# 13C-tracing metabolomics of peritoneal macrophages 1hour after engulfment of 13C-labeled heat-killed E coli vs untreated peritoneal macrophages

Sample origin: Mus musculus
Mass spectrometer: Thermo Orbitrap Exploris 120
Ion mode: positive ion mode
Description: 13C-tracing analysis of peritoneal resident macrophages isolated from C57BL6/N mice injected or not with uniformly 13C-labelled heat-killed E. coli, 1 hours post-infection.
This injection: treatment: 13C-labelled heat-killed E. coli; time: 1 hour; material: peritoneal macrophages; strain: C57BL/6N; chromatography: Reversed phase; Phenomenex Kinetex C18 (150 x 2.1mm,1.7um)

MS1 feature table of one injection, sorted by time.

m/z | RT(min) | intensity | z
663.454 | 2.90 | 5.1e5 | 1
708.512 | 2.90 | 3.3e5 | 1
438.288 | 2.90 | 6.6e4 | -
557.439 | 2.90 | 6.2e4 | -
282.279 | 2.91 | 8.2e5 | 1
792.554 | 2.91 | 3.7e5 | -
383.101 | 2.91 | 1.2e5 | -
110.071 | 2.92 | 1.3e6 | -
97.076 | 2.92 | 1.2e6 | -
111.092 | 2.92 | 1.1e6 | -
113.071 | 2.92 | 1.0e6 | -
101.071 | 2.92 | 9.8e5 | -
112.087 | 2.92 | 8.8e5 | -
153.114 | 2.92 | 8.6e5 | -
122.071 | 2.92 | 5.2e5 | -
163.098 | 2.92 | 5.0e5 | -
151.098 | 2.92 | 4.9e5 | -
155.129 | 2.92 | 4.2e5 | -
167.129 | 2.92 | 3.9e5 | -
138.103 | 2.92 | 3.5e5 | -
113.108 | 2.92 | 3.4e5 | -
149.082 | 2.92 | 2.6e5 | -
169.145 | 2.92 | 2.4e5 | -
152.118 | 2.92 | 2.1e5 | -
95.061 | 2.92 | 2.1e5 | -
161.082 | 2.92 | 1.9e5 | -
109.076 | 2.92 | 1.8e5 | -
181.145 | 2.92 | 1.6e5 | -
178.109 | 2.92 | 1.6e5 | -
150.103 | 2.92 | 1.5e5 | -
154.134 | 2.92 | 1.3e5 | -
138.066 | 2.92 | 1.1e5 | -
85.040 | 2.92 | 7.5e4 | -
765.533 | 2.92 | 6.5e4 | -
496.421 | 2.93 | 5.8e4 | -
452.395 | 2.93 | 6.9e4 | -
716.552 | 2.94 | 1.4e5 | 1
721.507 | 2.94 | 9.3e4 | -
369.298 | 2.95 | 5.1e5 | 1
672.526 | 2.96 | 2.2e5 | 1
364.342 | 2.96 | 2.0e5 | 1
677.481 | 2.96 | 1.5e5 | -
110.522 | 2.96 | 1.2e5 | -
282.279 | 2.97 | 1.2e6 | 1
325.271 | 2.97 | 1.1e5 | -
447.347 | 2.97 | 9.7e4 | -
628.500 | 2.97 | 2.7e5 | 1
633.455 | 2.97 | 1.8e5 | 1
99.056 | 2.98 | 9.4e5 | -
124.087 | 2.98 | 8.0e5 | -
113.071 | 2.98 | 6.3e5 | -
708.544 | 2.98 | 7.2e4 | -
87.092 | 2.98 | 1.1e6 | -
126.103 | 2.98 | 9.1e5 | -
128.118 | 2.98 | 8.0e5 | -
111.092 | 2.98 | 6.9e5 | -
97.076 | 2.98 | 6.2e5 | -
112.087 | 2.98 | 6.0e5 | -
151.098 | 2.98 | 4.0e5 | -
167.129 | 2.98 | 3.8e5 | -
155.129 | 2.98 | 3.2e5 | -
99.092 | 2.98 | 2.9e5 | -
169.145 | 2.98 | 1.9e5 | -
152.118 | 2.98 | 1.8e5 | -
179.129 | 2.98 | 1.8e5 | -
140.118 | 2.98 | 1.8e5 | -
70.065 | 2.98 | 1.5e5 | -
114.103 | 2.98 | 1.5e5 | -
181.145 | 2.98 | 1.5e5 | -
196.156 | 2.98 | 1.1e5 | -
208.156 | 2.98 | 9.7e4 | -
166.134 | 2.98 | 9.2e4 | -
193.145 | 2.98 | 6.2e4 | -
233.151 | 2.98 | 5.9e4 | -
220.156 | 2.98 | 5.9e4 | -
584.474 | 2.99 | 3.6e5 | 1
750.544 | 2.99 | 6.9e5 | -
589.429 | 2.99 | 2.2e5 | 1
226.180 | 2.99 | 1.5e5 | -
228.196 | 2.99 | 1.1e5 | -
408.308 | 2.99 | 7.7e4 | -
110.522 | 3.00 | 1.2e5 | -
540.447 | 3.00 | 4.3e5 | 1
545.403 | 3.01 | 2.9e5 | 1
439.150 | 3.01 | 1.4e5 | -
412.189 | 3.01 | 6.8e4 | -
371.163 | 3.01 | 8.3e5 | 1
501.376 | 3.01 | 3.5e5 | 1
496.421 | 3.01 | 2.8e5 | 1
270.279 | 3.02 | 8.4e4 | -
99.056 | 3.03 | 1.1e6 | -
110.071 | 3.03 | 9.4e5 | -
101.071 | 3.03 | 6.5e5 | -
457.350 | 3.03 | 5.0e5 | 1
452.395 | 3.03 | 2.4e5 | 1
383.223 | 3.03 | 7.1e4 | -
413.324 | 3.04 | 4.4e5 | 1
408.368 | 3.04 | 2.1e5 | 1
393.206 | 3.05 | 1.6e5 | -
369.343 | 3.05 | 1.4e5 | -
